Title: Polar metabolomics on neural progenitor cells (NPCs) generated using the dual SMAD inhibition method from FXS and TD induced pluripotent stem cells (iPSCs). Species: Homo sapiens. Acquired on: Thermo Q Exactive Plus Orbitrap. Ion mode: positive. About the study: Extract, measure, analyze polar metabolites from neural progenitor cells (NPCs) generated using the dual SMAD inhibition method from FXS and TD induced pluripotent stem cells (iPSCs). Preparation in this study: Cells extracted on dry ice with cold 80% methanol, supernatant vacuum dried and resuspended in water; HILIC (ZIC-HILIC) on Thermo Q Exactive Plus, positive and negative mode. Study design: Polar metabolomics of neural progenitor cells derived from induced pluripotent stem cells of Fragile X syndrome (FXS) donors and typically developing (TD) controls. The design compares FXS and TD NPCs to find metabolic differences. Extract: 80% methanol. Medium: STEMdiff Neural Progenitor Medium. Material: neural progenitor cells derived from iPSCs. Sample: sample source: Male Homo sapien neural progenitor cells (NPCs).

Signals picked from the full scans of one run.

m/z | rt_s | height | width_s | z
780.458 | 133 | 1.0e6 | 11 | 1
79.659 | 133 | 1.0e6 | 9 | -
377.233 | 133 | 7.1e5 | 13 | -
729.934 | 133 | 6.7e5 | 13 | 2
496.340 | 133 | 6.3e5 | 11 | -
694.421 | 135 | 3.5e7 | 13 | 2
650.395 | 135 | 3.4e7 | 13 | 2
672.408 | 135 | 3.2e7 | 14 | 2
628.382 | 135 | 2.8e7 | 13 | 2
606.369 | 135 | 2.3e7 | 13 | 2
513.320 | 135 | 7.2e6 | 16 | 3
498.310 | 135 | 6.4e6 | 16 | -
483.635 | 135 | 4.2e6 | 16 | 3
848.513 | 135 | 3.7e6 | 14 | 2
77.158 | 135 | 1.8e6 | 11 | -
72.266 | 135 | 1.8e6 | 11 | -
469.293 | 135 | 1.4e6 | 14 | -
536.661 | 135 | 1.2e6 | 11 | -
641.882 | 135 | 1.1e6 | 14 | 2
507.644 | 135 | 1.1e6 | 11 | -
72.322 | 135 | 1.1e6 | 10 | -
597.856 | 135 | 1.0e6 | 11 | 2
619.869 | 135 | 9.2e5 | 14 | 2
648.380 | 135 | 9.1e5 | 9 | 1
692.406 | 135 | 8.4e5 | 13 | 1
477.959 | 135 | 7.2e5 | 14 | -
616.716 | 135 | 6.4e5 | 11 | -
584.356 | 136 | 1.7e7 | 11 | 2
562.343 | 136 | 1.3e7 | 13 | 2
540.330 | 136 | 8.7e6 | 11 | 2
496.304 | 136 | 3.0e6 | 13 | 2
498.979 | 136 | 2.0e6 | 16 | -
197.117 | 136 | 2.0e6 | 9 | -
575.843 | 136 | 9.2e5 | 14 | 2
522.320 | 136 | 8.4e5 | 14 | -
209.138 | 138 | 7.1e6 | 7 | 1
518.317 | 138 | 5.0e6 | 11 | 2
492.634 | 138 | 1.0e6 | 14 | 3
531.816 | 138 | 8.0e5 | 10 | 2
663.895 | 138 | 6.7e5 | 14 | 2
454.283 | 138 | 6.3e5 | 16 | -
724.443 | 138 | 6.2e5 | 13 | 3
226.165 | 139 | 1.6e6 | 7 | -
474.291 | 139 | 1.4e6 | 11 | 2
507.310 | 139 | 1.0e6 | 17 | -
226.180 | 139 | 7.7e5 | 9 | -
244.191 | 139 | 7.7e5 | 9 | -
452.278 | 140 | 6.9e5 | 11 | 2
182.139 | 142 | 1.8e6 | 7 | -
165.112 | 143 | 6.9e6 | 7 | 1
344.228 | 143 | 7.6e5 | 7 | -
86.097 | 145 | 5.4e6 | 6 | -
245.136 | 145 | 2.7e6 | 13 | 1
300.201 | 145 | 7.8e5 | 7 | -
299.149 | 146 | 3.1e7 | 7 | 1
135.080 | 146 | 1.9e7 | 7 | 1
165.076 | 146 | 1.3e7 | 7 | 1
344.206 | 146 | 8.0e6 | 7 | 1
107.086 | 146 | 4.7e6 | 7 | 1
316.175 | 146 | 3.3e6 | 7 | 1
129.055 | 146 | 2.6e6 | 7 | -
119.086 | 146 | 2.4e6 | 7 | 1
147.065 | 146 | 2.1e6 | 7 | -
337.104 | 146 | 1.7e6 | 9 | 1
91.055 | 146 | 1.5e6 | 7 | -
239.139 | 146 | 1.1e6 | 13 | 1
111.044 | 146 | 1.0e6 | 7 | -
325.145 | 146 | 9.1e5 | 7 | -
83.050 | 146 | 8.4e5 | 7 | -
420.149 | 146 | 7.6e5 | 7 | -
176.107 | 146 | 6.6e5 | 7 | -
321.131 | 148 | 1.1e7 | 7 | 1
619.272 | 148 | 1.3e6 | 6 | 1
239.149 | 148 | 1.1e6 | 7 | -
418.389 | 148 | 7.3e5 | 9 | 1
402.212 | 148 | 6.4e5 | 9 | -
195.123 | 150 | 9.3e5 | 19 | -
114.092 | 155 | 2.5e6 | 14 | 1
418.352 | 155 | 6.7e5 | 23 | 1
72.081 | 159 | 7.0e5 | 50 | -
360.362 | 166 | 6.7e6 | 31 | 1
332.331 | 170 | 3.5e7 | 27 | 1
362.326 | 170 | 5.5e6 | 27 | 1
298.097 | 176 | 8.7e5 | 23 | 1
192.069 | 180 | 1.1e6 | 27 | 1
379.237 | 180 | 9.0e5 | 31 | -
304.299 | 183 | 1.8e7 | 24 | 1
362.290 | 189 | 8.9e5 | 24 | 1
355.063 | 189 | 6.8e5 | 14 | 1
123.055 | 192 | 1.3e7 | 16 | 1
144.982 | 195 | 1.5e6 | 9 | -
146.980 | 195 | 6.5e5 | 9 | -
178.123 | 196 | 1.8e6 | 74 | -
148.043 | 200 | 1.7e6 | 19 | 1
144.066 | 202 | 2.9e6 | 23 | 1
246.170 | 205 | 2.0e6 | 24 | 1
104.107 | 212 | 1.1e6 | 49 | -
320.295 | 216 | 8.4e5 | 26 | 1
306.264 | 218 | 3.1e6 | 23 | 1
146.027 | 222 | 2.7e6 | 20 | 1
152.071 | 222 | 2.4e6 | 14 | 1
170.081 | 223 | 2.4e7 | 14 | 1
271.074 | 228 | 1.4e6 | 21 | -
74.097 | 229 | 3.6e6 | 70 | -
168.066 | 229 | 1.5e6 | 14 | 1
150.055 | 229 | 9.4e5 | 16 | 1
73.077 | 231 | 1.9e6 | 14 | -
232.154 | 236 | 2.5e7 | 24 | 1
72.081 | 238 | 8.8e5 | 52 | -
128.954 | 239 | 6.4e5 | 66 | -
74.097 | 242 | 3.1e6 | 19 | -
97.076 | 242 | 1.9e6 | 52 | -
111.092 | 242 | 8.8e5 | 40 | 1
140.038 | 249 | 1.7e6 | 7 | -
92.037 | 251 | 6.9e5 | 10 | -
433.204 | 252 | 7.2e5 | 17 | -
222.116 | 253 | 1.7e8 | 20 | 1
443.224 | 253 | 1.5e7 | 16 | 1
74.097 | 253 | 3.0e6 | 20 | -
465.206 | 253 | 3.0e6 | 21 | 1
260.072 | 253 | 2.4e6 | 30 | 1
664.333 | 253 | 1.9e6 | 14 | 1
73.077 | 253 | 1.7e6 | 13 | -
267.173 | 255 | 5.9e6 | 23 | 1
686.315 | 255 | 3.4e6 | 17 | 1
907.423 | 255 | 3.0e6 | 16 | 1
310.216 | 255 | 7.5e5 | 26 | 1
245.101 | 255 | 7.4e5 | 27 | -
154.990 | 258 | 2.3e6 | 7 | -
88.076 | 258 | 2.3e6 | 40 | -
325.179 | 258 | 8.1e5 | 24 | -
222.125 | 258 | 7.3e5 | 16 | 1
136.062 | 259 | 2.5e6 | 6 | -
244.098 | 260 | 7.5e6 | 28 | -
463.208 | 265 | 8.4e5 | 13 | 1
220.118 | 266 | 1.4e8 | 20 | 1
136.062 | 266 | 4.5e6 | 14 | 1
202.107 | 266 | 3.6e6 | 20 | 1
73.077 | 266 | 1.4e6 | 21 | -
184.097 | 266 | 1.2e6 | 21 | -
240.180 | 266 | 1.2e6 | 16 | -
112.087 | 266 | 9.5e5 | 116 | -
90.055 | 266 | 8.4e5 | 13 | -
98.072 | 268 | 1.2e6 | 24 | -
144.982 | 268 | 1.2e6 | 6 | -
92.037 | 268 | 7.5e5 | 27 | -
146.980 | 268 | 6.3e5 | 6 | -
324.091 | 269 | 7.7e5 | 20 | -
242.100 | 270 | 1.2e7 | 20 | 1
246.114 | 270 | 1.3e6 | 17 | 1
220.127 | 270 | 8.8e5 | 14 | -
245.095 | 270 | 8.7e5 | 20 | 1
258.074 | 270 | 7.6e5 | 18 | -
111.092 | 272 | 9.8e5 | 60 | -
114.066 | 276 | 5.5e6 | 14 | 1
86.097 | 276 | 3.7e6 | 9 | -
130.159 | 276 | 2.2e6 | 92 | -
158.096 | 276 | 1.7e6 | 14 | -
104.107 | 276 | 1.2e6 | 14 | -
112.087 | 276 | 8.4e5 | 67 | -
101.108 | 276 | 6.3e5 | 34 | -
218.139 | 280 | 3.3e6 | 17 | 1
234.077 | 287 | 9.8e5 | 54 | 1
166.086 | 289 | 5.8e7 | 13 | 1
120.081 | 289 | 3.3e7 | 13 | 1
103.055 | 289 | 2.3e6 | 13 | 1
118.065 | 289 | 7.9e5 | 14 | 1
210.050 | 290 | 1.1e6 | 14 | 1
98.072 | 292 | 8.4e5 | 50 | -
73.077 | 293 | 1.3e6 | 40 | -
123.055 | 295 | 3.5e6 | 71 | -
88.076 | 296 | 5.9e6 | 10 | -
294.154 | 296 | 8.0e5 | 24 | 1
88.076 | 300 | 8.4e6 | 10 | 1
137.046 | 302 | 9.9e5 | 16 | 1
112.051 | 305 | 1.5e6 | 16 | -
114.055 | 305 | 7.1e5 | 26 | 1
86.097 | 307 | 4.0e6 | 10 | -
86.097 | 315 | 1.3e7 | 6 | 1
228.098 | 315 | 1.3e6 | 16 | 1
104.071 | 316 | 1.3e6 | 181 | -
132.102 | 317 | 4.2e7 | 14 | 1
86.097 | 317 | 1.4e7 | 13 | 1
133.105 | 317 | 2.8e6 | 14 | 1
72.081 | 317 | 1.4e6 | 54 | -
235.075 | 320 | 1.8e6 | 14 | 1
241.079 | 322 | 1.0e6 | 9 | -
283.070 | 322 | 8.2e5 | 7 | -
219.097 | 325 | 7.3e6 | 14 | 1
342.169 | 326 | 7.1e5 | 17 | -
198.087 | 327 | 1.7e7 | 14 | 1
162.076 | 327 | 1.7e6 | 11 | -
110.072 | 327 | 1.0e6 | 17 | -
84.045 | 327 | 6.3e5 | 24 | -
204.123 | 329 | 6.3e7 | 14 | 1
130.050 | 329 | 1.6e6 | 35 | -
174.149 | 330 | 1.7e6 | 18 | -
450.193 | 330 | 1.3e6 | 28 | -
715.303 | 333 | 1.0e7 | 15 | 1
239.086 | 333 | 1.9e6 | 18 | -
237.317 | 333 | 1.3e6 | 15 | -
240.915 | 333 | 1.2e6 | 15 | -
239.222 | 333 | 9.5e5 | 20 | -
132.102 | 334 | 1.9e7 | 11 | -
953.402 | 334 | 2.1e6 | 13 | 1
131.118 | 334 | 1.5e6 | 67 | -
239.106 | 336 | 1.2e9 | 18 | 1
477.204 | 336 | 2.7e8 | 17 | 1
118.086 | 336 | 8.9e6 | 8 | -
370.200 | 336 | 6.9e6 | 17 | 1
240.104 | 336 | 6.5e6 | 18 | -
152.037 | 336 | 8.8e5 | 17 | -
99.091 | 337 | 1.2e6 | 18 | -
239.116 | 339 | 6.0e6 | 17 | -
239.122 | 339 | 3.6e6 | 17 | -
240.911 | 339 | 1.3e6 | 14 | -
237.321 | 339 | 1.3e6 | 14 | -
477.233 | 339 | 9.5e5 | 17 | -
976.386 | 339 | 7.6e5 | 24 | -
133.032 | 340 | 2.3e6 | 6 | -
239.146 | 340 | 1.1e6 | 15 | -
239.075 | 340 | 9.6e5 | 18 | -
86.097 | 341 | 1.2e7 | 18 | -
104.107 | 341 | 1.4e6 | 6 | -
239.129 | 341 | 1.3e6 | 20 | -
312.195 | 341 | 8.7e5 | 23 | -
239.056 | 341 | 6.8e5 | 20 | -
284.164 | 343 | 8.9e6 | 27 | 1
118.086 | 343 | 8.7e6 | 13 | 1
239.139 | 343 | 1.2e6 | 20 | -
151.062 | 343 | 7.1e5 | 6 | -
975.383 | 344 | 1.7e6 | 24 | -
86.097 | 346 | 5.3e6 | 10 | -
737.285 | 346 | 5.3e6 | 28 | 1
388.157 | 346 | 2.6e6 | 13 | 1
515.161 | 346 | 1.1e6 | 31 | -
150.058 | 347 | 1.3e7 | 14 | 1
133.032 | 347 | 4.4e6 | 11 | 1
104.053 | 347 | 1.3e6 | 11 | -
248.149 | 347 | 8.1e5 | 17 | -
499.187 | 348 | 8.5e6 | 32 | 1
443.196 | 348 | 1.4e6 | 11 | 1
205.097 | 350 | 2.6e6 | 16 | 1
188.071 | 350 | 2.5e6 | 16 | 1
327.206 | 350 | 2.0e6 | 24 | -
189.087 | 350 | 1.6e6 | 14 | 1
261.088 | 353 | 1.2e7 | 20 | 1
277.062 | 354 | 4.0e6 | 20 | 1
158.096 | 354 | 9.2e5 | 17 | -
148.060 | 354 | 8.0e5 | 13 | -
72.081 | 356 | 1.0e6 | 13 | -
283.070 | 356 | 1.0e6 | 24 | 1
88.076 | 357 | 2.5e6 | 47 | -
74.097 | 364 | 4.1e6 | 122 | -
123.041 | 374 | 8.7e5 | 48 | -
72.081 | 378 | 6.8e6 | 6 | -
194.048 | 378 | 1.6e6 | 23 | -
86.097 | 380 | 1.5e6 | 43 | -
107.061 | 380 | 9.0e5 | 23 | -
127.050 | 381 | 8.3e6 | 14 | 1
130.159 | 381 | 2.2e6 | 68 | -
73.077 | 381 | 1.3e6 | 7 | -
97.076 | 381 | 1.1e6 | 34 | -
111.092 | 381 | 7.5e5 | 53 | 1
244.079 | 381 | 6.9e5 | 23 | 1
98.072 | 381 | 6.6e5 | 31 | -
189.123 | 383 | 1.6e7 | 14 | 1
81.045 | 383 | 1.3e6 | 16 | 1
100.112 | 383 | 9.2e5 | 55 | -
118.086 | 384 | 3.1e7 | 13 | 1
72.081 | 384 | 1.2e7 | 11 | 1
104.071 | 384 | 1.2e6 | 50 | 1
88.076 | 386 | 2.4e6 | 16 | -
98.072 | 393 | 6.4e5 | 43 | -
116.071 | 394 | 3.5e8 | 6 | -
70.066 | 396 | 4.6e6 | 7 | -
160.034 | 397 | 1.5e6 | 13 | -
354.169 | 397 | 1.3e6 | 17 | 1
116.063 | 397 | 7.5e5 | 7 | -
116.071 | 400 | 6.1e8 | 11 | 1
117.074 | 400 | 3.6e7 | 14 | 1
70.066 | 400 | 6.9e6 | 7 | -
71.069 | 400 | 1.8e6 | 13 | -
234.077 | 400 | 1.4e6 | 84 | -
368.166 | 400 | 7.7e5 | 7 | 1
74.097 | 401 | 3.1e6 | 11 | -
165.055 | 401 | 2.0e6 | 7 | -
157.097 | 401 | 1.6e6 | 14 | 1
116.074 | 403 | 3.3e6 | 16 | 1
136.076 | 403 | 2.7e6 | 6 | -
116.080 | 403 | 7.9e5 | 17 | -
116.060 | 403 | 6.9e5 | 16 | -
70.066 | 404 | 5.3e6 | 10 | -
116.054 | 404 | 6.5e5 | 7 | -
226.045 | 406 | 9.0e5 | 16 | 1
182.081 | 408 | 1.7e7 | 14 | 1
136.076 | 408 | 3.8e6 | 10 | 1
165.055 | 408 | 3.7e6 | 11 | 1
123.044 | 408 | 1.2e6 | 13 | 1
119.049 | 408 | 7.6e5 | 14 | -
147.044 | 408 | 7.2e5 | 14 | 1
92.037 | 408 | 6.9e5 | 209 | -
123.041 | 410 | 8.0e5 | 23 | -
131.118 | 411 | 1.2e6 | 24 | -
87.045 | 414 | 3.3e6 | 11 | -
72.081 | 414 | 2.0e6 | 14 | -
128.954 | 420 | 7.1e5 | 24 | -
88.076 | 421 | 2.6e6 | 19 | -
123.040 | 421 | 1.0e6 | 11 | -
100.112 | 421 | 9.0e5 | 106 | -
164.067 | 421 | 6.5e5 | 43 | -
104.071 | 423 | 1.2e6 | 56 | 1
162.112 | 424 | 6.8e7 | 11 | 1
87.045 | 424 | 1.1e7 | 16 | 1
72.081 | 424 | 2.1e6 | 24 | -
122.081 | 424 | 2.0e6 | 16 | -
146.117 | 425 | 1.2e8 | 16 | 1
74.097 | 425 | 3.0e6 | 11 | -
130.159 | 425 | 2.1e6 | 120 | -
123.040 | 427 | 9.8e5 | 19 | 1
173.092 | 430 | 2.2e6 | 11 | 1
203.052 | 430 | 7.0e5 | 11 | -
385.128 | 431 | 7.1e5 | 13 | 1
146.165 | 434 | 8.3e5 | 97 | -
166.053 | 437 | 1.4e6 | 11 | 1
147.022 | 438 | 6.1e6 | 16 | 1
269.039 | 441 | 1.3e6 | 9 | 1
344.091 | 441 | 8.2e5 | 9 | 1
247.057 | 443 | 4.3e6 | 11 | 1
255.101 | 443 | 1.3e6 | 9 | 1
205.068 | 444 | 6.7e6 | 7 | 1
212.095 | 445 | 2.0e7 | 31 | -
113.108 | 445 | 1.0e6 | 97 | -
332.117 | 445 | 7.2e5 | 7 | -
304.086 | 448 | 1.9e6 | 10 | 1
287.060 | 448 | 1.5e6 | 9 | 1
214.091 | 448 | 8.2e5 | 30 | 1
183.086 | 450 | 2.1e6 | 13 | 1
129.055 | 450 | 7.8e5 | 11 | 1
322.106 | 451 | 8.4e5 | 10 | 1
219.097 | 453 | 7.6e5 | 17 | 1
247.140 | 457 | 3.6e6 | 13 | 1
252.107 | 458 | 2.8e6 | 11 | 1
282.118 | 458 | 2.1e6 | 13 | 1
713.066 | 458 | 1.7e6 | 13 | 1
711.069 | 458 | 1.4e6 | 13 | 1
338.050 | 458 | 1.3e6 | 11 | -
114.055 | 458 | 1.1e6 | 13 | 1
132.066 | 458 | 1.1e6 | 11 | -
340.047 | 458 | 9.6e5 | 13 | -
160.060 | 458 | 8.5e5 | 11 | 1
717.060 | 458 | 8.5e5 | 11 | 1
96.045 | 458 | 8.3e5 | 10 | -
709.072 | 458 | 7.5e5 | 11 | 1
446.053 | 458 | 7.4e5 | 13 | -
336.053 | 458 | 6.4e5 | 11 | -
178.071 | 460 | 2.4e7 | 10 | 1
444.056 | 460 | 7.2e5 | 10 | -
274.092 | 461 | 1.5e6 | 13 | -
302.071 | 463 | 3.7e6 | 9 | 1
310.113 | 463 | 1.7e6 | 9 | 1
198.097 | 463 | 1.0e6 | 6 | -
301.074 | 463 | 1.0e6 | 9 | -
380.112 | 463 | 8.8e5 | 9 | 1
292.102 | 463 | 7.2e5 | 7 | 1
203.052 | 464 | 1.3e6 | 9 | -
239.139 | 464 | 9.8e5 | 45 | -
213.098 | 465 | 1.8e6 | 36 | -
263.073 | 465 | 1.1e6 | 9 | -
205.068 | 465 | 1.0e6 | 9 | -
307.026 | 465 | 1.0e6 | 10 | -
234.077 | 467 | 1.8e6 | 10 | 1
391.101 | 467 | 1.0e6 | 7 | 1
120.066 | 468 | 5.6e7 | 11 | 1
102.055 | 468 | 1.0e7 | 11 | 1
74.061 | 468 | 9.1e6 | 10 | 1
129.066 | 468 | 1.7e6 | 4 | -
164.029 | 468 | 1.1e6 | 11 | -
219.134 | 468 | 1.1e6 | 8 | -
217.062 | 470 | 3.0e6 | 8 | 1
195.080 | 470 | 2.3e6 | 10 | 1
233.035 | 470 | 8.8e5 | 10 | -
132.071 | 471 | 3.0e6 | 14 | -
251.123 | 471 | 1.8e6 | 10 | 1
666.131 | 471 | 9.5e5 | 10 | 1
132.069 | 472 | 1.4e6 | 16 | -
132.126 | 472 | 7.6e5 | 13 | -
90.055 | 474 | 2.7e7 | 6 | 1
336.087 | 474 | 6.3e5 | 10 | -
132.077 | 475 | 7.9e8 | 13 | 1
133.080 | 475 | 3.5e7 | 13 | 1
133.074 | 475 | 8.5e6 | 11 | 1
114.066 | 475 | 4.0e6 | 13 | 1
263.146 | 475 | 2.4e6 | 8 | 1
131.342 | 475 | 8.4e5 | 13 | -
132.817 | 475 | 8.1e5 | 16 | -
280.092 | 477 | 3.9e6 | 11 | 1
104.107 | 477 | 1.1e6 | 16 | -
154.058 | 477 | 7.1e5 | 6 | -
258.110 | 478 | 6.7e7 | 13 | 1
